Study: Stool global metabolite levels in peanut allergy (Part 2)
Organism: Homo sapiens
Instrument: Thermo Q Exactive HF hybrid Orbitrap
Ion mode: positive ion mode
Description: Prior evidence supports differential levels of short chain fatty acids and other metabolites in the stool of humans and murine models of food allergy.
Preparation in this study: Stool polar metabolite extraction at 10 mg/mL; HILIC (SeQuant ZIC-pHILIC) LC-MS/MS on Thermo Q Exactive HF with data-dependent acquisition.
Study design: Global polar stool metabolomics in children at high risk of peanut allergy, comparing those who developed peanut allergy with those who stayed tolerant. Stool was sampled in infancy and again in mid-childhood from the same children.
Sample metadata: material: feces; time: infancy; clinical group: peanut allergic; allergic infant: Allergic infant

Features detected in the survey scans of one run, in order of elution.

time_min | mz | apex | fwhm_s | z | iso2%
5.62 | 289.082 | 3.6e5 | 31 | - | -
5.62 | 217.065 | 3.0e5 | 24 | - | -
5.62 | 197.093 | 2.7e5 | 27 | - | -
5.62 | 224.060 | 2.3e5 | 10 | - | -
5.62 | 190.144 | 2.0e5 | 23 | - | -
5.62 | 239.140 | 1.7e5 | 31 | - | -
5.62 | 170.045 | 1.6e5 | 5 | - | -
5.62 | 240.124 | 1.3e5 | 57 | - | -
5.65 | 154.062 | 6.0e5 | 23 | - | -
5.65 | 172.072 | 4.5e5 | 17 | - | -
5.65 | 216.087 | 3.8e5 | 21 | - | -
5.65 | 182.082 | 3.5e5 | 34 | - | -
5.65 | 209.092 | 2.5e5 | 14 | - | -
5.65 | 133.098 | 1.8e5 | 16 | - | -
5.65 | 186.113 | 1.8e5 | 19 | - | -
5.65 | 175.108 | 1.7e5 | 22 | - | -
5.65 | 213.100 | 1.6e5 | 35 | - | -
5.65 | 298.130 | 1.3e5 | 39 | - | -
5.67 | 191.111 | 8.8e5 | 29 | - | -
5.67 | 225.095 | 2.1e5 | 19 | - | -
5.67 | 126.055 | 2.1e5 | 10 | - | -
5.67 | 249.152 | 1.8e5 | 31 | - | -
5.67 | 255.088 | 1.3e5 | 31 | - | -
5.67 | 505.293 | 1.3e5 | 23 | - | -
5.69 | 215.103 | 4.4e5 | 26 | - | -
5.69 | 274.164 | 3.4e5 | 33 | - | -
5.69 | 209.103 | 2.0e5 | 14 | - | -
5.69 | 170.045 | 1.9e5 | 19 | - | -
5.69 | 199.108 | 1.4e5 | 23 | - | -
5.71 | 215.103 | 4.2e5 | 18 | - | -
5.71 | 377.144 | 3.0e5 | 32 | 1 | -
5.71 | 229.119 | 2.7e5 | 15 | - | -
5.71 | 204.087 | 2.4e5 | 28 | - | -
5.71 | 136.076 | 1.8e5 | 8 | - | -
5.71 | 182.117 | 1.8e5 | 16 | - | -
5.71 | 310.138 | 1.7e5 | 7 | - | -
5.71 | 274.099 | 1.4e5 | 30 | - | -
5.73 | 247.129 | 3.9e5 | 36 | 1 | -
5.73 | 377.148 | 2.8e5 | 28 | 1 | -
5.73 | 194.081 | 2.4e5 | 25 | - | -
5.73 | 270.133 | 2.1e5 | 24 | - | -
5.73 | 219.124 | 1.7e5 | 16 | - | -
5.73 | 255.085 | 1.3e5 | 38 | - | -
5.76 | 276.108 | 7.3e5 | 32 | 1 | -
5.76 | 216.087 | 4.2e5 | 16 | - | -
5.76 | 240.101 | 3.0e5 | 25 | - | -
5.76 | 129.055 | 2.8e5 | 38 | - | -
5.76 | 241.120 | 2.1e5 | 19 | - | -
5.76 | 210.113 | 2.0e5 | 21 | - | -
5.76 | 211.109 | 1.4e5 | 6 | - | -
5.76 | 236.102 | 1.4e5 | 30 | - | -
5.79 | 116.093 | 3.5e5 | 8 | - | -
5.79 | 240.103 | 3.4e5 | 25 | - | -
5.79 | 189.096 | 2.6e5 | 22 | - | -
5.79 | 368.036 | 1.9e5 | 13 | - | -
5.79 | 132.102 | 1.7e5 | 18 | - | -
5.79 | 100.094 | 1.7e5 | 8 | - | -
5.79 | 131.071 | 1.5e5 | 19 | - | -
5.79 | 274.102 | 1.5e5 | 33 | - | -
5.79 | 226.130 | 1.5e5 | 24 | - | -
5.79 | 234.079 | 1.4e5 | 25 | - | -
5.79 | 218.138 | 1.3e5 | 14 | - | -
5.81 | 100.058 | 3.5e5 | 10 | - | -
5.81 | 136.076 | 2.6e5 | 11 | - | -
5.81 | 127.039 | 2.2e5 | 31 | - | -
5.81 | 160.133 | 2.1e5 | 8 | - | -
5.81 | 270.130 | 1.6e5 | 20 | - | -
5.81 | 109.029 | 1.5e5 | 21 | - | -
5.81 | 239.138 | 1.5e5 | 39 | - | -
5.84 | 160.061 | 7.4e5 | 12 | - | -
5.84 | 116.094 | 5.2e5 | 7 | - | -
5.84 | 144.102 | 4.5e5 | 32 | - | -
5.84 | 228.085 | 2.6e5 | 11 | - | -
5.84 | 229.156 | 1.9e5 | 12 | - | -
5.84 | 178.108 | 1.7e5 | 26 | - | -
5.84 | 214.107 | 1.5e5 | 23 | - | -
5.84 | 212.090 | 1.5e5 | 6 | - | -
5.84 | 603.194 | 1.4e5 | 14 | - | -
5.84 | 226.127 | 1.4e5 | 29 | - | -
5.87 | 98.061 | 5.8e5 | 18 | - | -
5.87 | 160.134 | 5.6e5 | 6 | - | -
5.87 | 218.102 | 3.4e5 | 18 | - | -
5.87 | 210.077 | 2.2e5 | 25 | - | -
5.87 | 100.040 | 1.9e5 | 19 | - | -
5.87 | 304.164 | 1.5e5 | 24 | - | -
5.87 | 232.136 | 1.5e5 | 8 | - | -
5.87 | 603.187 | 1.4e5 | 18 | - | -
5.87 | 259.128 | 1.4e5 | 31 | - | -
5.87 | 101.073 | 1.4e5 | 14 | - | -
5.87 | 296.159 | 1.3e5 | 24 | - | -
5.87 | 349.178 | 1.3e5 | 30 | - | -
5.89 | 157.098 | 8.0e5 | 18 | - | -
5.89 | 314.091 | 5.6e5 | 28 | 1 | -
5.89 | 159.085 | 3.6e5 | 9 | - | -
5.89 | 329.061 | 2.1e5 | 16 | - | -
5.89 | 339.154 | 2.0e5 | 20 | - | -
5.89 | 115.774 | 1.3e5 | 12 | - | -
5.92 | 256.084 | 4.0e5 | 23 | - | -
5.92 | 152.071 | 3.3e5 | 18 | - | -
5.92 | 156.063 | 2.2e5 | 19 | - | -
5.92 | 134.027 | 2.0e5 | 6 | - | -
5.92 | 273.143 | 1.8e5 | 24 | - | -
5.92 | 138.053 | 1.6e5 | 9 | - | -
5.92 | 164.055 | 1.4e5 | 9 | - | -
5.92 | 210.075 | 1.4e5 | 14 | - | -
5.92 | 271.128 | 1.3e5 | 18 | - | -
5.92 | 239.101 | 1.3e5 | 10 | - | -
5.94 | 275.161 | 5.2e5 | 14 | 1 | -
5.94 | 218.103 | 3.3e5 | 21 | 1 | -
5.94 | 134.053 | 2.4e5 | 15 | - | -
5.94 | 184.061 | 2.0e5 | 28 | - | -
5.94 | 117.066 | 1.9e5 | 9 | - | -
5.94 | 304.167 | 1.8e5 | 22 | - | -
5.94 | 236.112 | 1.5e5 | 12 | - | -
5.94 | 204.069 | 1.5e5 | 5 | - | -
5.94 | 265.149 | 1.5e5 | 28 | - | -
5.94 | 247.166 | 1.4e5 | 9 | - | -
5.94 | 160.076 | 1.4e5 | 10 | - | -
5.96 | 92.071 | 5.5e5 | 19 | - | -
5.96 | 288.081 | 5.4e5 | 8 | - | -
5.96 | 182.118 | 3.3e5 | 21 | - | -
5.96 | 150.078 | 3.0e5 | 15 | - | -
5.96 | 319.184 | 2.9e5 | 25 | - | -
5.96 | 160.132 | 2.5e5 | 4 | - | -
5.96 | 306.120 | 2.5e5 | 28 | - | -
5.96 | 117.068 | 2.2e5 | 12 | - | -
5.96 | 329.065 | 2.2e5 | 18 | - | -
5.96 | 114.056 | 1.9e5 | 15 | - | -
5.96 | 244.117 | 1.7e5 | 26 | - | -
5.96 | 273.146 | 1.7e5 | 21 | - | -
5.96 | 349.174 | 1.6e5 | 15 | - | -
5.96 | 224.054 | 1.6e5 | 21 | - | -
5.96 | 132.102 | 1.5e5 | 25 | - | -
5.96 | 249.143 | 1.4e5 | 9 | - | -
5.96 | 353.169 | 1.3e5 | 21 | - | -
5.98 | 170.093 | 6.0e5 | 21 | - | -
5.98 | 150.113 | 5.2e5 | 18 | - | -
5.98 | 275.159 | 4.6e5 | 18 | 1 | -
5.98 | 256.086 | 3.9e5 | 23 | - | -
5.98 | 256.116 | 3.0e5 | 13 | - | -
5.98 | 184.061 | 2.7e5 | 19 | - | -
5.98 | 194.081 | 2.6e5 | 17 | - | -
5.98 | 272.114 | 2.5e5 | 24 | - | -
5.98 | 148.097 | 2.2e5 | 10 | - | -
5.98 | 380.202 | 2.0e5 | 19 | 1 | -
5.98 | 213.106 | 1.4e5 | 19 | - | -
5.98 | 102.080 | 1.3e5 | 8 | - | -
6.01 | 192.069 | 3.0e5 | 26 | - | -
6.01 | 134.110 | 2.5e5 | 18 | - | -
6.01 | 216.122 | 1.5e5 | 17 | - | -
6.01 | 141.103 | 1.4e5 | 20 | - | -
6.04 | 100.094 | 6.3e5 | 13 | - | -
6.04 | 191.111 | 2.4e5 | 20 | - | -
6.04 | 188.128 | 2.2e5 | 13 | - | -
6.04 | 134.109 | 1.9e5 | 19 | - | -
6.04 | 127.040 | 1.3e5 | 6 | - | -
6.04 | 260.113 | 1.3e5 | 17 | - | -
6.07 | 182.079 | 8.6e5 | 24 | - | -
6.07 | 208.065 | 7.8e5 | 26 | - | -
6.07 | 285.154 | 3.6e5 | 35 | - | -
6.07 | 272.112 | 2.9e5 | 31 | - | -
6.07 | 435.251 | 2.3e5 | 29 | - | -
6.07 | 151.051 | 2.2e5 | 17 | - | -
6.07 | 143.090 | 2.1e5 | 18 | - | -
6.07 | 229.119 | 2.0e5 | 35 | - | -
6.07 | 234.097 | 1.8e5 | 27 | - | -
6.07 | 139.018 | 1.7e5 | 16 | - | -
6.07 | 283.102 | 1.6e5 | 13 | - | -
6.07 | 268.117 | 1.5e5 | 18 | - | -
6.07 | 190.127 | 1.5e5 | 13 | - | -
6.07 | 296.162 | 1.5e5 | 10 | - | -
6.07 | 148.043 | 1.4e5 | 11 | - | -
6.07 | 160.170 | 1.2e5 | 26 | - | -
6.09 | 100.059 | 6.6e5 | 13 | - | -
6.09 | 200.092 | 4.7e5 | 21 | - | -
6.09 | 204.087 | 4.6e5 | 11 | - | -
6.09 | 134.027 | 4.4e5 | 19 | - | -
6.09 | 162.076 | 3.4e5 | 20 | - | -
6.09 | 264.145 | 3.3e5 | 43 | - | -
6.09 | 285.157 | 3.3e5 | 31 | - | -
6.09 | 162.104 | 2.3e5 | 23 | - | -
6.09 | 192.123 | 2.2e5 | 11 | - | -
6.09 | 214.107 | 2.1e5 | 14 | - | -
6.09 | 424.188 | 2.0e5 | 19 | - | -
6.09 | 231.083 | 1.7e5 | 27 | - | -
6.09 | 190.050 | 1.7e5 | 13 | - | -
6.09 | 151.062 | 1.7e5 | 14 | - | -
6.09 | 160.118 | 1.6e5 | 11 | - | -
6.09 | 112.076 | 1.6e5 | 15 | - | -
6.09 | 100.066 | 1.5e5 | 14 | - | -
6.09 | 181.069 | 1.4e5 | 17 | - | -
6.09 | 111.056 | 1.4e5 | 10 | - | -
6.09 | 300.345 | 1.4e5 | 6 | - | -
6.09 | 100.112 | 1.3e5 | 23 | - | -
6.09 | 294.255 | 1.2e5 | 18 | - | -
6.11 | 126.055 | 2.6e5 | 11 | - | -
6.11 | 306.117 | 2.4e5 | 32 | - | -
6.11 | 244.119 | 1.9e5 | 17 | - | -
6.11 | 236.183 | 1.6e5 | 45 | - | -
6.11 | 216.124 | 1.3e5 | 18 | - | -
6.11 | 313.141 | 1.3e5 | 6 | - | -
6.13 | 228.085 | 5.2e5 | 17 | - | -
6.13 | 118.087 | 4.5e5 | 31 | - | -
6.13 | 283.141 | 3.9e5 | 30 | - | -
6.13 | 220.176 | 3.8e5 | 19 | - | -
6.13 | 218.103 | 3.4e5 | 11 | - | -
6.13 | 152.128 | 2.2e5 | 34 | - | -
6.13 | 297.146 | 2.2e5 | 28 | - | -
6.13 | 380.198 | 2.1e5 | 34 | - | -
6.13 | 226.108 | 2.0e5 | 11 | - | -
6.13 | 213.086 | 1.7e5 | 24 | - | -
6.13 | 178.054 | 1.3e5 | 20 | - | -
6.15 | 220.059 | 5.0e5 | 10 | - | -
6.15 | 267.133 | 4.8e5 | 35 | - | -
6.15 | 303.169 | 4.6e5 | 62 | - | -
6.15 | 188.129 | 3.8e5 | 14 | - | -
6.15 | 99.056 | 3.4e5 | 13 | - | -
6.15 | 161.094 | 3.3e5 | 27 | - | -
6.15 | 319.188 | 3.0e5 | 14 | - | -
6.15 | 209.103 | 2.8e5 | 21 | - | -
6.15 | 196.097 | 2.6e5 | 35 | - | -
6.15 | 130.087 | 2.2e5 | 6 | - | -
6.15 | 157.086 | 2.0e5 | 14 | - | -
6.15 | 101.073 | 1.9e5 | 13 | - | -
6.15 | 98.061 | 1.9e5 | 28 | - | -
6.15 | 159.617 | 1.7e5 | 13 | - | -
6.15 | 236.092 | 1.6e5 | 11 | - | -
6.15 | 160.580 | 1.6e5 | 13 | - | -
6.15 | 328.141 | 1.6e5 | 47 | - | -
6.15 | 81.054 | 1.4e5 | 17 | - | -
6.15 | 173.100 | 1.4e5 | 8 | - | -
6.15 | 218.122 | 1.3e5 | 15 | - | -
6.17 | 209.065 | 8.3e5 | 18 | 1 | -
6.17 | 144.077 | 7.8e5 | 17 | - | -
6.17 | 170.057 | 2.5e5 | 14 | - | -
6.17 | 235.136 | 2.2e5 | 25 | - | -
6.17 | 297.143 | 2.1e5 | 38 | - | -
6.17 | 231.085 | 2.1e5 | 16 | - | -
6.17 | 207.106 | 2.0e5 | 20 | - | -
6.17 | 234.099 | 1.9e5 | 21 | - | -
6.17 | 252.089 | 1.9e5 | 23 | - | -
6.17 | 139.018 | 1.9e5 | 10 | - | -
6.17 | 81.045 | 1.7e5 | 6 | - | -
6.17 | 112.087 | 1.5e5 | 12 | - | -
6.17 | 254.123 | 1.5e5 | 28 | - | -
6.19 | 100.094 | 6.1e5 | 14 | - | -
6.19 | 90.056 | 2.7e5 | 14 | - | -
6.19 | 256.117 | 2.3e5 | 14 | - | -
6.19 | 213.088 | 2.0e5 | 46 | - | -
6.19 | 537.259 | 1.9e5 | 38 | 1 | -
6.19 | 156.066 | 1.9e5 | 10 | - | -
6.19 | 132.066 | 1.7e5 | 4 | - | -
6.19 | 317.170 | 1.5e5 | 17 | - | -
6.22 | 115.051 | 4.6e5 | 17 | - | -
6.22 | 257.114 | 3.7e5 | 14 | - | -
6.22 | 245.058 | 3.1e5 | 22 | - | -
6.22 | 269.112 | 2.3e5 | 18 | - | -
6.22 | 328.137 | 2.1e5 | 23 | - | -
6.22 | 252.091 | 2.1e5 | 21 | - | -
6.22 | 380.201 | 1.9e5 | 12 | - | -
6.22 | 283.105 | 1.8e5 | 19 | - | -
6.22 | 70.066 | 1.8e5 | 12 | - | -
6.22 | 246.135 | 1.7e5 | 22 | - | -
6.22 | 191.103 | 1.5e5 | 18 | - | -
6.22 | 447.192 | 1.4e5 | 26 | - | -
6.22 | 210.132 | 1.3e5 | 9 | - | -
6.22 | 305.123 | 1.3e5 | 16 | - | -
6.25 | 186.077 | 6.5e5 | 32 | - | -
6.25 | 267.135 | 5.4e5 | 32 | - | -
6.25 | 283.139 | 4.7e5 | 29 | - | -
6.25 | 461.208 | 4.6e5 | 20 | - | -
6.25 | 203.103 | 3.9e5 | 27 | - | -
6.25 | 264.143 | 3.5e5 | 34 | - | -
6.25 | 163.133 | 3.5e5 | 53 | - | -
6.25 | 245.060 | 2.8e5 | 28 | - | -
6.25 | 218.122 | 2.7e5 | 16 | - | -
6.25 | 192.123 | 2.5e5 | 10 | - | -
6.25 | 447.197 | 1.9e5 | 20 | - | -
6.25 | 271.097 | 1.8e5 | 25 | - | -
6.25 | 84.045 | 1.8e5 | 17 | - | -
6.25 | 537.253 | 1.7e5 | 45 | 1 | -
6.25 | 182.027 | 1.5e5 | 13 | - | -
6.25 | 424.192 | 1.5e5 | 19 | - | -
6.25 | 313.138 | 1.4e5 | 32 | - | -
6.25 | 129.074 | 1.3e5 | 22 | - | -
6.28 | 220.178 | 6.8e5 | 18 | - | -
6.28 | 99.056 | 5.3e5 | 14 | - | -
6.28 | 204.087 | 3.7e5 | 17 | - | -
6.28 | 249.115 | 1.9e5 | 23 | - | -
6.28 | 228.099 | 1.9e5 | 32 | - | -
6.28 | 88.076 | 1.8e5 | 9 | - | -
6.28 | 204.123 | 1.7e5 | 22 | - | -
6.28 | 226.129 | 1.5e5 | 18 | - | -
6.28 | 199.108 | 1.3e5 | 32 | - | -
6.28 | 204.109 | 1.3e5 | 16 | - | -
6.30 | 260.162 | 2.7e5 | 23 | - | -
6.30 | 126.056 | 2.5e5 | 11 | - | -
6.30 | 229.096 | 1.5e5 | 19 | - | -
6.33 | 228.085 | 7.3e5 | 30 | - | -
6.33 | 194.082 | 5.8e5 | 29 | - | -
6.33 | 214.107 | 3.5e5 | 27 | - | -
6.33 | 257.112 | 3.4e5 | 30 | - | -
6.33 | 226.108 | 2.9e5 | 18 | - | -
6.33 | 269.115 | 2.5e5 | 35 | - | -
6.33 | 152.129 | 2.1e5 | 9 | - | -
6.33 | 228.124 | 1.5e5 | 24 | - | -
6.33 | 132.102 | 1.5e5 | 11 | - | -
6.33 | 163.116 | 1.4e5 | 12 | - | -
6.33 | 125.071 | 1.4e5 | 8 | - | -
6.33 | 170.093 | 1.3e5 | 6 | - | -
6.35 | 167.046 | 4.6e5 | 23 | - | -
6.35 | 184.097 | 3.7e5 | 22 | - | -
6.35 | 168.102 | 1.4e5 | 11 | - | -
6.37 | 296.069 | 8.1e5 | 19 | 1 | 9
6.37 | 176.072 | 7.8e5 | 18 | 1 | -
6.37 | 286.141 | 7.7e5 | 19 | 1 | -
6.37 | 213.107 | 2.8e5 | 14 | - | -
6.37 | 126.066 | 2.7e5 | 12 | - | -
6.37 | 204.124 | 2.5e5 | 20 | - | -
6.37 | 260.159 | 2.5e5 | 30 | - | -
6.37 | 228.097 | 2.4e5 | 22 | - | -
6.37 | 229.098 | 2.0e5 | 20 | - | -
6.37 | 112.076 | 2.0e5 | 25 | - | -
6.37 | 186.124 | 1.9e5 | 15 | - | -
6.37 | 192.124 | 1.9e5 | 13 | - | -
6.37 | 190.072 | 1.6e5 | 18 | - | -
6.39 | 220.062 | 4.4e5 | 11 | - | -
6.39 | 461.213 | 4.1e5 | 23 | - | -
6.39 | 245.096 | 3.7e5 | 16 | - | -
6.39 | 242.112 | 3.6e5 | 15 | - | -
6.39 | 489.209 | 3.2e5 | 17 | 1 | -
6.39 | 180.102 | 2.9e5 | 38 | - | -
6.39 | 236.184 | 1.7e5 | 66 | - | -
6.39 | 70.066 | 1.3e5 | 15 | - | -
6.43 | 286.139 | 8.4e5 | 24 | 1 | -
6.43 | 231.114 | 4.4e5 | 24 | - | -
6.43 | 215.103 | 4.1e5 | 46 | - | -
6.43 | 489.203 | 3.1e5 | 22 | 1 | -
6.43 | 171.150 | 2.5e5 | 25 | - | -
6.43 | 168.066 | 2.5e5 | 14 | - | -
6.43 | 257.114 | 2.4e5 | 21 | - | -
6.43 | 126.056 | 2.0e5 | 19 | - | -
6.43 | 246.133 | 1.9e5 | 29 | - | -
6.43 | 171.035 | 1.5e5 | 25 | - | -
6.45 | 218.103 | 8.2e5 | 33 | 1 | -
6.45 | 147.085 | 7.0e5 | 6 | - | -
6.45 | 135.102 | 6.4e5 | 34 | - | -
6.45 | 231.112 | 4.5e5 | 24 | - | -
6.45 | 144.983 | 4.4e5 | 56 | - | -
6.45 | 215.139 | 4.0e5 | 20 | - | -
6.45 | 214.108 | 2.7e5 | 15 | - | -
6.45 | 126.067 | 2.6e5 | 19 | - | -
6.45 | 176.051 | 2.6e5 | 13 | - | -
6.45 | 146.981 | 2.5e5 | 27 | - | -
6.45 | 178.096 | 2.3e5 | 21 | - | -
6.45 | 213.107 | 2.3e5 | 15 | - | -
6.45 | 158.118 | 2.0e5 | 21 | - | -
6.45 | 193.119 | 1.9e5 | 22 | - | -
6.45 | 238.094 | 1.9e5 | 18 | - | -
6.45 | 271.100 | 1.8e5 | 26 | - | -
6.45 | 233.112 | 1.7e5 | 32 | - | -
6.45 | 171.118 | 1.5e5 | 13 | - | -
6.45 | 125.072 | 1.5e5 | 10 | - | -
6.45 | 190.050 | 1.4e5 | 18 | - | -
6.45 | 180.160 | 1.3e5 | 22 | - | -
6.45 | 172.074 | 1.3e5 | 24 | - | -
6.48 | 230.049 | 3.3e5 | 20 | - | -
6.48 | 176.133 | 3.1e5 | 16 | - | -
6.48 | 233.114 | 1.8e5 | 22 | - | -
6.48 | 172.061 | 1.6e5 | 18 | - | -
6.48 | 196.098 | 1.5e5 | 28 | - | -
6.48 | 261.144 | 1.4e5 | 15 | - | -
6.50 | 176.049 | 3.2e5 | 21 | - | -
6.50 | 177.102 | 2.0e5 | 14 | - | -
6.50 | 234.098 | 2.0e5 | 14 | - | -
6.50 | 226.107 | 1.3e5 | 25 | - | -
6.52 | 113.060 | 7.9e5 | 13 | - | -
6.52 | 433.239 | 6.4e5 | 18 | 1 | -
6.52 | 290.122 | 4.8e5 | 30 | - | -
6.52 | 146.061 | 3.4e5 | 16 | - | -
6.52 | 230.048 | 2.8e5 | 20 | - | -
6.52 | 264.099 | 2.7e5 | 21 | - | -
6.52 | 268.119 | 1.9e5 | 16 | - | -
6.52 | 126.022 | 1.9e5 | 16 | - | -
6.52 | 129.055 | 1.7e5 | 18 | - | -
6.52 | 157.061 | 1.4e5 | 22 | - | -
6.52 | 96.045 | 1.3e5 | 18 | - | -
6.52 | 227.104 | 1.3e5 | 10 | - | -
6.54 | 197.092 | 2.5e5 | 18 | - | -
6.54 | 185.093 | 1.4e5 | 32 | - | -
6.54 | 88.077 | 1.4e5 | 27 | - | -
6.57 | 176.128 | 9.3e5 | 25 | - | -
6.57 | 118.087 | 6.8e5 | 12 | - | -
6.57 | 140.071 | 5.8e5 | 27 | - | -
6.57 | 290.125 | 4.7e5 | 28 | - | -
6.57 | 178.108 | 3.1e5 | 31 | - | -
6.57 | 149.081 | 2.9e5 | 24 | - | -
6.57 | 264.097 | 2.6e5 | 21 | - | -
6.57 | 168.102 | 2.3e5 | 14 | - | -
6.57 | 282.121 | 2.0e5 | 24 | - | -
